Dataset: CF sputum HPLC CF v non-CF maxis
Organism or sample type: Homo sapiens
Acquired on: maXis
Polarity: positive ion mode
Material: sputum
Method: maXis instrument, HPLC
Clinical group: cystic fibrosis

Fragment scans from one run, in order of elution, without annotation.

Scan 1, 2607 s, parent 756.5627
146.981	100
184.074	94
203.179	27
361.273	19
362.278	37
393.299	20
551.505	23
697.477	30
698.484	23
756.557	28

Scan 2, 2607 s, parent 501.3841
90.979	3
158.965	31
179.073	3
201.111	3
203.171	3
226.816	3
226.951	21
242.926	3
367.198	3
501.378	100

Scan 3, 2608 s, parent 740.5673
146.983	53
164.013	18
184.074	90
535.508	39
557.495	21
559.478	18
603.538	22
681.486	100
682.491	34
740.560	59

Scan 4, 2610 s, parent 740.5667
146.983	30
164.008	19
184.073	87
195.005	29
226.953	27
535.511	24
557.486	18
681.479	100
682.491	29
683.474	19

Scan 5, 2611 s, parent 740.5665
146.981	33
184.073	100
185.081	10
226.952	13
535.502	32
557.499	23
603.540	10
681.484	65
682.494	19
740.557	37

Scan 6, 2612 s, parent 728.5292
146.981	100
184.075	38
226.950	33
339.289	58
385.233	19
545.454	51
546.457	19
669.447	50
670.458	35
671.451	24

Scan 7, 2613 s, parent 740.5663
146.982	35
164.011	16
184.075	75
226.950	28
265.958	15
535.509	28
681.485	100
682.485	29
683.480	14
740.557	48

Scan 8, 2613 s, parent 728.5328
146.981	90
184.073	100
339.287	25
365.137	15
369.297	18
523.465	32
545.458	44
546.461	18
666.465	15
669.449	33

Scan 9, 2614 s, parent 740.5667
146.982	28
164.006	18
184.073	100
226.953	21
430.915	13
535.509	22
603.533	20
681.481	58
682.490	36
740.561	40

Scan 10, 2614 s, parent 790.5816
146.982	30
184.073	100
185.073	16
198.973	11
226.952	14
725.577	11
731.497	21
732.499	23
735.514	14
790.579	27

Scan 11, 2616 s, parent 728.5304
146.982	100
184.073	63
339.288	33
369.290	16
545.458	56
547.464	17
666.477	17
669.444	60
670.448	46
728.523	45

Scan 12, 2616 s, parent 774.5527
120.965	6
164.008	24
184.074	100
185.077	14
226.952	21
294.941	7
361.271	13
362.925	11
437.182	6
731.503	10

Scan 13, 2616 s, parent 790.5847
146.982	35
164.989	15
184.073	100
185.074	18
226.947	25
446.892	13
611.500	14
731.499	24
735.512	22
735.562	15

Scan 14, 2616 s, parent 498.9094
90.977	7
158.964	100
159.971	7
164.002	7
176.981	9
226.951	45
272.303	7
453.342	8
470.859	15
496.346	8

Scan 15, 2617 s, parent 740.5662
146.981	55
164.016	16
184.072	100
226.951	27
535.512	29
536.507	17
557.493	16
603.530	19
681.482	80
682.480	38

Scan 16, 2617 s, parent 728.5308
146.982	100
147.985	16
184.073	40
226.951	35
339.288	36
523.473	25
545.453	47
546.460	38
669.445	49
685.439	22

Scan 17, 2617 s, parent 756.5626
146.982	61
184.074	100
203.182	18
226.952	21
361.272	27
362.277	20
393.297	19
573.494	14
697.477	40
698.486	16

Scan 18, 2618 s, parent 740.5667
146.981	28
158.959	16
184.073	100
226.952	21
362.920	15
536.500	13
681.482	75
682.488	57
683.486	16
740.559	58

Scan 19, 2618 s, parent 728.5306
146.982	100
184.074	33
339.288	44
365.137	16
523.467	17
545.456	24
666.480	11
667.484	13
669.444	38
670.446	15

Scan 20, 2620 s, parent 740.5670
146.981	19
164.008	15
184.073	100
195.003	16
226.953	18
535.500	39
557.491	13
603.529	14
681.480	92
682.488	27

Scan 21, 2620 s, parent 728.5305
146.981	100
184.073	40
226.949	17
339.287	27
523.467	23
524.479	16
545.452	30
546.454	17
669.449	39
728.520	49

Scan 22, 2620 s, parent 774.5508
146.981	11
164.009	28
184.074	100
226.950	23
362.924	18
363.938	7
387.287	8
430.911	7
731.500	16
774.540	14

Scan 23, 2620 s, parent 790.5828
146.981	45
164.007	15
184.074	100
226.949	11
242.925	10
362.923	9
611.502	14
731.502	27
732.506	11
735.523	11

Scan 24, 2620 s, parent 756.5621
146.981	92
184.074	100
226.948	24
361.273	52
362.278	32
385.236	25
393.291	53
570.525	23
655.462	20
697.478	44

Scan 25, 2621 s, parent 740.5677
141.164	10
146.980	59
164.007	26
184.074	100
195.000	14
226.951	33
535.509	12
536.504	15
681.482	86
682.481	46

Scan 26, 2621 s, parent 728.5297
146.982	100
184.074	39
226.951	15
339.287	27
385.234	17
545.451	36
546.460	19
669.450	36
670.447	22
728.523	50

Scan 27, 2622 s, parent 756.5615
146.981	93
184.073	100
226.954	20
361.273	34
362.279	30
385.233	24
393.300	29
500.311	12
573.480	18
697.477	38

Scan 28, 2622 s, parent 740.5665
146.982	39
184.073	100
185.075	12
195.004	15
226.951	26
535.505	32
536.511	13
557.488	15
681.490	82
682.483	37

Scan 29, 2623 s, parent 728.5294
146.982	100
184.072	34
339.286	37
523.473	15
542.488	11
545.456	37
667.493	13
669.444	57
670.450	14
728.520	46

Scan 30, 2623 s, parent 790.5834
146.981	16
184.073	100
198.974	13
226.950	9
385.233	9
385.830	11
731.498	18
732.498	12
735.525	17
790.572	18

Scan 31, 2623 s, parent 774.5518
120.966	10
146.980	10
164.008	17
184.073	100
185.077	7
226.953	18
362.925	16
385.273	14
437.182	7
774.546	13

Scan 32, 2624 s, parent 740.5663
146.982	21
184.073	76
226.952	33
385.231	11
430.916	15
535.507	21
603.538	11
681.484	100
682.489	31
683.490	14

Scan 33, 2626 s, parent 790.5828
146.980	51
184.074	100
185.075	16
226.950	14
611.501	13
731.504	55
732.503	26
735.530	28
736.512	11
788.527	21

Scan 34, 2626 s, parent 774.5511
145.999	8
164.010	28
184.073	100
185.077	8
226.952	13
387.293	7
437.183	11
639.495	8
731.499	7
774.546	12

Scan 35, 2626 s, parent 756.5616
146.982	100
184.073	96
361.274	43
362.275	40
385.246	26
393.297	43
394.310	33
695.453	26
697.477	52
756.558	43

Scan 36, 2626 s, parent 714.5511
146.982	14
184.074	100
226.951	10
301.211	10
385.231	7
509.496	16
510.490	9
579.419	7
655.465	36
657.476	9

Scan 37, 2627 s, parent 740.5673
146.982	61
164.008	21
184.073	100
535.506	32
536.513	15
557.492	30
558.504	14
599.486	12
681.483	92
682.486	41

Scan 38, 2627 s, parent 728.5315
146.982	100
184.072	31
339.287	23
385.236	14
523.471	16
545.452	30
546.462	19
669.446	48
670.450	26
725.565	11

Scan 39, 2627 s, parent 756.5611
146.982	90
184.074	100
361.273	36
362.277	42
385.228	15
393.301	28
573.481	20
697.476	14
698.481	18
756.551	46

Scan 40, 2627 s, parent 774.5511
120.965	11
164.009	25
184.073	100
185.077	14
226.951	16
385.276	7
386.273	7
437.184	15
731.485	7
774.552	9

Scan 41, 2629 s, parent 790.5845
146.982	50
184.074	100
226.952	27
242.924	12
607.514	13
731.496	29
732.501	24
733.510	18
735.513	42
741.554	12

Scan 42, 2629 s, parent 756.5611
146.982	100
184.073	78
339.287	15
361.274	30
362.279	28
385.236	24
393.296	52
573.479	26
613.554	18
697.480	28

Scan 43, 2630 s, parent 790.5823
146.981	41
164.009	11
184.073	100
589.549	10
607.503	12
731.497	29
732.501	23
735.513	14
735.535	13
790.572	57

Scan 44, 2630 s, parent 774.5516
125.000	8
145.996	8
146.981	9
164.009	34
184.073	100
226.951	27
362.928	6
385.273	10
387.286	16
731.498	10

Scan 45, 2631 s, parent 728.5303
146.982	100
184.074	24
339.293	18
523.472	16
524.471	8
545.452	31
546.459	13
669.448	34
670.448	17
728.519	38

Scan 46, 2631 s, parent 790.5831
146.981	47
164.007	21
184.073	100
585.536	19
728.520	15
731.500	41
732.503	28
735.525	19
788.536	16
790.573	55

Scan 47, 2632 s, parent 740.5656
146.981	55
184.073	81
385.228	14
535.507	28
536.512	17
557.494	18
558.490	13
681.482	100
682.489	42
683.482	15

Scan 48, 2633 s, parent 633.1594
158.963	32
191.999	7
212.781	7
226.951	50
240.968	7
301.210	13
302.236	8
362.919	10
631.439	46
633.153	100

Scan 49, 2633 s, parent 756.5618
146.981	100
184.073	72
361.272	40
362.277	23
385.233	23
392.299	28
393.297	40
394.293	16
571.459	21
697.482	36

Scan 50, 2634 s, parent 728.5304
146.982	100
184.073	16
339.286	10
413.214	5
523.467	13
545.455	34
546.456	16
669.446	33
670.448	20
671.439	6

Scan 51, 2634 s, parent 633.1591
158.964	15
226.951	43
227.953	6
239.092	4
302.232	4
362.930	4
383.328	4
467.409	4
631.436	20
633.150	100

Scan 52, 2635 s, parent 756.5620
146.983	38
164.008	21
184.073	100
361.275	33
362.276	36
392.293	19
393.296	37
573.483	45
697.475	31
754.542	22

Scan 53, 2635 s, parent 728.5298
146.981	100
184.074	26
339.292	11
478.326	7
523.474	20
524.477	13
545.454	48
546.457	14
669.447	30
670.451	10

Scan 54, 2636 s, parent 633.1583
156.971	3
158.961	4
182.776	3
226.950	43
263.162	3
467.401	3
468.562	3
517.369	3
631.434	11
633.150	100

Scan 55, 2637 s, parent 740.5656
146.981	73
184.073	96
535.503	31
536.521	14
557.489	27
603.537	17
681.482	100
682.488	57
683.480	22
740.556	91

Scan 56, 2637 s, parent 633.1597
158.964	41
226.952	100
301.214	14
308.175	11
357.059	16
362.915	13
405.301	17
411.353	14
436.268	12
631.432	75

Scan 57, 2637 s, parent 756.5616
146.982	100
184.075	100
361.270	59
362.276	37
385.236	41
393.292	36
551.500	25
573.489	41
697.478	41
756.555	39

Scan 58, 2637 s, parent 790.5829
146.981	72
184.074	100
198.977	12
226.958	16
589.560	14
731.496	41
732.497	12
733.519	20
735.524	28
736.508	16

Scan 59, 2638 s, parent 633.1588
158.963	13
179.129	2
183.142	2
226.950	18
227.952	3
268.269	2
301.206	2
362.927	4
631.437	13
633.149	100

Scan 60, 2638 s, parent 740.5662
146.982	39
164.007	14
184.073	73
535.505	33
536.509	10
557.491	17
681.486	100
682.484	38
683.501	21
740.555	82

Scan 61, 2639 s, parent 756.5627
146.982	100
184.073	87
361.272	45
362.279	40
392.293	27
393.300	52
571.476	28
573.478	31
574.490	26
756.556	47

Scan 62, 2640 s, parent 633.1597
158.967	5
225.064	2
226.952	25
320.188	2
362.926	2
405.307	2
411.342	2
630.582	2
631.439	9
633.152	100

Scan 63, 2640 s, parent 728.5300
146.982	100
184.074	33
339.288	11
523.473	20
524.470	13
545.458	51
546.456	21
669.443	41
670.452	22
671.454	9

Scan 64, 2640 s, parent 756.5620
146.982	100
184.073	64
361.275	25
362.276	29
385.236	18
393.297	27
571.472	15
573.479	26
697.479	19
698.487	15

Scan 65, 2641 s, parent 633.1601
158.963	21
225.060	9
226.953	100
227.965	14
250.253	15
357.060	18
385.229	15
411.349	12
489.395	11
631.437	50

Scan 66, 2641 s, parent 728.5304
146.982	100
184.073	28
339.290	17
523.473	21
524.476	13
545.454	32
546.459	20
669.447	34
670.451	17
671.456	10

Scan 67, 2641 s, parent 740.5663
146.983	44
184.074	58
226.954	11
535.508	38
536.514	16
557.489	24
681.481	100
682.494	48
683.494	18
740.556	80

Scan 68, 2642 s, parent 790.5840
146.982	62
184.072	100
226.952	12
725.563	8
728.515	8
731.491	53
732.494	14
733.517	11
735.497	12
735.549	11

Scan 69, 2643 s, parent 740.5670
146.981	44
164.007	14
184.073	74
369.194	10
535.510	27
536.517	17
603.539	16
681.483	100
682.488	50
683.502	12

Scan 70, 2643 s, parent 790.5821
146.982	59
184.074	100
301.211	17
585.516	16
611.498	21
731.496	48
732.501	47
733.501	16
735.534	16
790.571	51

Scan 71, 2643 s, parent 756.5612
146.981	97
184.074	100
361.274	46
362.274	28
393.298	43
573.487	38
695.460	29
697.479	37
698.479	27
756.553	72

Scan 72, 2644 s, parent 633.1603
158.965	2
226.952	8
301.034	1
362.925	1
383.323	1
405.297	1
630.257	1
631.443	4
631.588	1
633.152	100

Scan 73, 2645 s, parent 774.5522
145.997	10
164.009	37
184.074	100
185.075	11
226.953	14
385.272	11
437.191	8
731.498	15
733.516	8
774.547	16

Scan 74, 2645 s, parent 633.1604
158.963	17
226.950	100
301.207	25
357.069	13
362.924	12
381.244	9
434.338	10
557.070	9
630.649	10
631.435	82

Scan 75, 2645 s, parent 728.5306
146.982	100
184.073	23
339.295	13
361.276	8
523.475	22
545.457	33
546.457	16
669.448	43
670.453	19
728.521	43

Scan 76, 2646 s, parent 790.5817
146.982	36
184.073	100
226.954	9
279.270	8
301.210	8
589.511	9
728.528	10
731.502	20
732.492	15
735.522	16

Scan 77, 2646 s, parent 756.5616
146.981	76
184.073	100
361.271	37
385.226	21
393.296	33
394.297	23
571.466	21
697.472	36
698.476	23
756.551	38

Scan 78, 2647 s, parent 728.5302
146.982	100
184.074	22
339.288	12
413.206	6
523.471	15
545.451	34
546.458	16
669.446	38
670.449	17
671.453	12

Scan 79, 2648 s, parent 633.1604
158.965	18
226.951	99
301.212	19
631.439	100

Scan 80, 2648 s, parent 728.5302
146.982	100
184.073	36
339.289	10
365.134	6
523.470	25
524.475	8
545.451	45
546.457	17
669.446	33
670.451	22

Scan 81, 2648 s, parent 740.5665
146.983	49
164.007	17
184.073	54
535.508	33
536.509	11
557.489	27
603.527	16
681.484	100
682.486	35
683.485	12

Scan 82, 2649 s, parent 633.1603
158.963	17
226.951	82
631.440	100

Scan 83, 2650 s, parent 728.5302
146.982	100
184.073	24
523.472	15
524.471	9
545.453	40
546.455	15
669.445	43
670.452	19
671.448	8
728.521	38

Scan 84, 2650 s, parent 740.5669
146.983	48
164.006	23
184.073	62
535.509	23
536.506	11
557.484	17
646.377	13
681.480	100
682.487	52
683.481	10

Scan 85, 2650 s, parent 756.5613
146.982	100
162.953	22
184.072	60
361.270	26
362.274	22
393.297	41
571.468	22
573.486	35
697.482	44
698.486	24

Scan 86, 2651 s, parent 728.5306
146.982	100
184.073	17
339.289	5
523.473	18
524.479	7
545.451	29
546.456	12
669.445	26
670.451	20
728.520	30

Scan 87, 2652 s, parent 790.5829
146.980	47
184.073	100
607.502	18
611.505	21
731.498	43
732.505	23
733.506	18
735.516	25
788.523	18
790.575	39

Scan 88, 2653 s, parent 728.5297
146.981	100
164.990	7
184.073	21
339.286	10
523.470	23
545.454	31
546.460	10
669.445	40
670.445	22
728.520	37

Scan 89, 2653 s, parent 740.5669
120.964	6
146.983	26
164.003	6
184.072	33
535.507	23
536.513	10
557.490	12
681.482	100
682.486	28
683.494	16

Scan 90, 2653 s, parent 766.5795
146.981	15
164.010	31
184.073	100
195.003	19
226.954	10
561.522	11
633.148	14
707.495	29
708.500	14
766.574	28

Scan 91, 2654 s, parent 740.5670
146.982	54
164.006	9
184.073	67
535.510	34
536.509	12
557.492	13
603.532	10
681.482	100
682.488	34
683.489	13

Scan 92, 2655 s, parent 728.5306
146.982	100
147.985	6
184.073	27
339.290	8
523.470	13
545.453	34
546.458	11
669.446	40
670.451	20
671.448	6

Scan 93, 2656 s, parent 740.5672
146.982	29
164.007	14
184.073	63
535.505	12
557.486	10
603.542	9
681.483	100
682.487	34
683.490	16
740.559	64

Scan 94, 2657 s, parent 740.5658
146.981	37
184.072	100
535.508	31
536.514	14
557.489	16
558.486	7
681.483	64
682.484	35
683.489	8
740.559	70

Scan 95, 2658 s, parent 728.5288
146.981	100
184.075	37
226.947	8
339.289	10
523.475	16
545.453	40
546.459	25
669.447	43
670.450	20
728.519	38

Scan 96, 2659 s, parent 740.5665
146.982	42
164.009	13
184.073	82
535.511	29
536.503	23
557.488	17
603.539	14
681.483	100
682.487	23
740.556	71

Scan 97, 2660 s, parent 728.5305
146.982	100
184.074	38
339.294	10
413.211	7
523.468	15
545.455	58
546.454	26
669.449	40
670.461	12
728.521	52

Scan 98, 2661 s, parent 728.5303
146.982	100
184.074	37
339.292	12
523.471	19
524.476	12
545.454	44
546.452	15
666.486	9
669.449	49
670.454	26

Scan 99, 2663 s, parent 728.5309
146.982	100
184.076	39
339.291	16
523.468	35
542.479	9
545.455	43
546.457	18
669.447	57
670.448	23
728.522	42

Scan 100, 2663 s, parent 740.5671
146.982	33
164.008	13
184.074	100
535.505	22
536.510	12
603.535	13
681.481	76
682.483	28
683.490	13
740.560	63
